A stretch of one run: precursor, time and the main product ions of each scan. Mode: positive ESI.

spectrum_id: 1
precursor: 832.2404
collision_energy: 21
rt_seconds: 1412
moz: [221.0845, 225.0436, 239.0954, 281.0515, 299.0623, 355.0700, 359.0280, 415.0358, 429.0865, 832.2394]
h: [17, 7, 7, 8, 22, 62, 7, 8, 7, 100]

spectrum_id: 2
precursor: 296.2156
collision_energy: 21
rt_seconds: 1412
moz: [90.9768, 125.1075, 203.0858, 207.1856, 296.2153]
h: [9, 21, 23, 55, 100]

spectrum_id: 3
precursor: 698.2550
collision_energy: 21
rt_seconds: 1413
moz: [112.9082, 221.0845, 225.0428, 239.0950, 295.1042, 369.1216, 430.4497, 483.3909, 625.4399, 698.2556]
h: [16, 62, 24, 26, 35, 45, 16, 19, 19, 100]

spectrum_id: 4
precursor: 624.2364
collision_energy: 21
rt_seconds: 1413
moz: [87.9645, 119.0406, 131.8931, 221.0844, 225.0428, 369.1215, 438.3261, 624.2348]
h: [27, 25, 28, 41, 39, 28, 24, 100]

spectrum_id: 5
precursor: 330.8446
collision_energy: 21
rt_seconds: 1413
moz: [91.0913, 95.1263, 166.0559]
h: [93, 100, 85]

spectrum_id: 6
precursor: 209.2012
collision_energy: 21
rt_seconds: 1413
moz: [59.9973, 149.0233, 151.0908, 209.2012]
h: [2, 2, 2, 100]

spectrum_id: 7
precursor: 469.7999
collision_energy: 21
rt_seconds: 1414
moz: [58.0361, 81.9578, 142.0439, 158.1139, 185.0305, 212.8991, 267.0460, 275.0491]
h: [83, 93, 96, 85, 83, 91, 81, 100]

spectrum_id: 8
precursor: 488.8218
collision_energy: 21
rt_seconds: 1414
moz: [63.0472, 132.8992, 203.0852, 372.7975]
h: [13, 16, 100, 15]

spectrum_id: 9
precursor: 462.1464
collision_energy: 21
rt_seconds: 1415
moz: [57.0338, 62.8893, 94.0739, 203.0853, 214.0663]
h: [12, 11, 12, 100, 13]

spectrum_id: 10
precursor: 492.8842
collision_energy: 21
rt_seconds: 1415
moz: [53.0808, 83.0009, 102.1277, 158.9642, 207.1809, 492.8829]
h: [12, 15, 100, 35, 13, 20]

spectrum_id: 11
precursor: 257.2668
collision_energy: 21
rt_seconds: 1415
moz: [63.9232, 98.9599, 167.9042, 185.0215, 203.0855, 257.2668]
h: [6, 5, 7, 6, 43, 100]

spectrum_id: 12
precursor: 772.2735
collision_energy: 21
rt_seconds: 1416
moz: [203.0851, 221.0856, 293.0925, 339.8000, 369.1230, 424.8809, 470.2388, 772.2730]
h: [100, 21, 16, 16, 22, 15, 19, 69]

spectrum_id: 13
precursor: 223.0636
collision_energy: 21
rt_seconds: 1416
moz: [149.0231, 223.0635]
h: [37, 100]

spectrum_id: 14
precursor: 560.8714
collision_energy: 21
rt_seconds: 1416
moz: [80.6048, 90.0534, 90.5040, 104.3611, 158.9636, 203.0859, 225.2887, 286.6520]
h: [15, 14, 14, 16, 15, 100, 15, 14]

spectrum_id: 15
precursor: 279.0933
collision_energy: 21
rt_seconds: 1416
moz: [57.0701, 149.0232, 167.0343, 210.0114, 251.0700, 274.7143, 279.0927]
h: [16, 100, 29, 12, 12, 10, 73]

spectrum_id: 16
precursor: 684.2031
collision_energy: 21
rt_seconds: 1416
moz: [149.0447, 203.0849, 221.0843, 225.0429, 239.0951, 341.0172, 355.0703, 359.0285, 429.0885, 684.2028]
h: [6, 21, 5, 9, 9, 9, 21, 32, 38, 100]

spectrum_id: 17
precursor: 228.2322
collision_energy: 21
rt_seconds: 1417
moz: [57.3276, 64.4383, 67.7860, 87.6005, 93.4444, 168.1752, 228.2321]
h: [6, 6, 6, 6, 6, 9, 100]

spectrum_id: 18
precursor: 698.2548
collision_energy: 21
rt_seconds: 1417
moz: [147.0211, 297.9170, 308.3358, 366.3906, 449.7517]
h: [87, 87, 93, 98, 100]

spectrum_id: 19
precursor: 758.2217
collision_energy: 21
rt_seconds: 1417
moz: [149.0451, 225.0432, 281.0519, 299.0616, 355.0703, 359.0283, 415.0370, 429.0877, 503.1061, 758.2220]
h: [7, 7, 7, 33, 11, 15, 14, 15, 12, 100]

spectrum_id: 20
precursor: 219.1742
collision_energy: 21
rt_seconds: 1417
moz: [59.9551, 62.9823, 86.0232, 203.0850, 219.1743]
h: [6, 6, 6, 37, 100]

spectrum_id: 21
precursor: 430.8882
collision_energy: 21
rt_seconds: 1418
moz: [98.9845, 104.9706, 158.9641, 168.2016, 202.0779, 222.0754, 430.8872]
h: [32, 21, 86, 18, 100, 17, 22]

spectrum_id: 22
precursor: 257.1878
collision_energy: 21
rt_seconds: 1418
moz: [61.0810, 101.9188, 202.0778, 203.0848, 257.1877]
h: [7, 10, 51, 11, 100]

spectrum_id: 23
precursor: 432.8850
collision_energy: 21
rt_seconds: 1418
moz: [89.0595, 98.9843, 179.2162, 202.0780, 203.0846, 272.8415, 287.8067, 316.8152, 326.4027, 432.8858]
h: [15, 46, 15, 100, 19, 18, 16, 17, 16, 27]

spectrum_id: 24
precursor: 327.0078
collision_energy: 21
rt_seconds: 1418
moz: [98.9846, 122.1264, 202.0776, 206.2377, 208.0925]
h: [16, 15, 100, 16, 15]

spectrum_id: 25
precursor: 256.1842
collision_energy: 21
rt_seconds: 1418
moz: [76.9739, 193.1938, 194.0092, 202.0776, 203.0814, 221.1523, 256.1840]
h: [1, 1, 13, 8, 2, 1, 100]

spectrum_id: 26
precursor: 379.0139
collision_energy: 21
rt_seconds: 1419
moz: [102.1348, 102.9419, 180.7917, 202.0776, 225.0174, 286.6945, 296.7359, 337.9751, 357.4065, 379.0136]
h: [18, 18, 19, 100, 17, 17, 17, 79, 19, 64]

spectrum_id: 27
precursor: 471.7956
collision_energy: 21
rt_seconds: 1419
moz: [65.9801, 125.8270, 202.0774, 203.0821, 302.1764, 315.2498, 317.8986, 471.7937]
h: [13, 14, 100, 16, 13, 15, 14, 21]

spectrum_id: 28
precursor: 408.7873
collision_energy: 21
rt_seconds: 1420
moz: [120.1543, 158.9648, 202.0773, 203.0842, 248.0800, 318.3579, 318.7933, 366.2219, 408.7881]
h: [20, 18, 100, 21, 23, 18, 59, 19, 61]

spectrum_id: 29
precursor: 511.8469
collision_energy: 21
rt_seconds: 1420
moz: [97.1025, 202.0780, 203.0843, 206.0584, 261.3181, 379.0016, 404.1794, 504.4521]
h: [22, 100, 27, 19, 19, 23, 17, 19]

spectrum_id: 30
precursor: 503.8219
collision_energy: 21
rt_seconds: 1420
moz: [100.9779, 107.9100, 202.0779, 236.1809, 327.9043]
h: [21, 17, 100, 19, 18]

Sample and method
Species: Homo sapiens; human cytomegalovirus
MS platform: Thermo Orbitrap Exploris 240
Method: positive mode, reversed phase C18
Treatment: HCMV infection with vehicle (water)
Material: cultured primary fibroblast cells
Time: 72 hours post infection
Strain: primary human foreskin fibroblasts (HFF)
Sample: dna synthesis inhibtor: H20 Time
Data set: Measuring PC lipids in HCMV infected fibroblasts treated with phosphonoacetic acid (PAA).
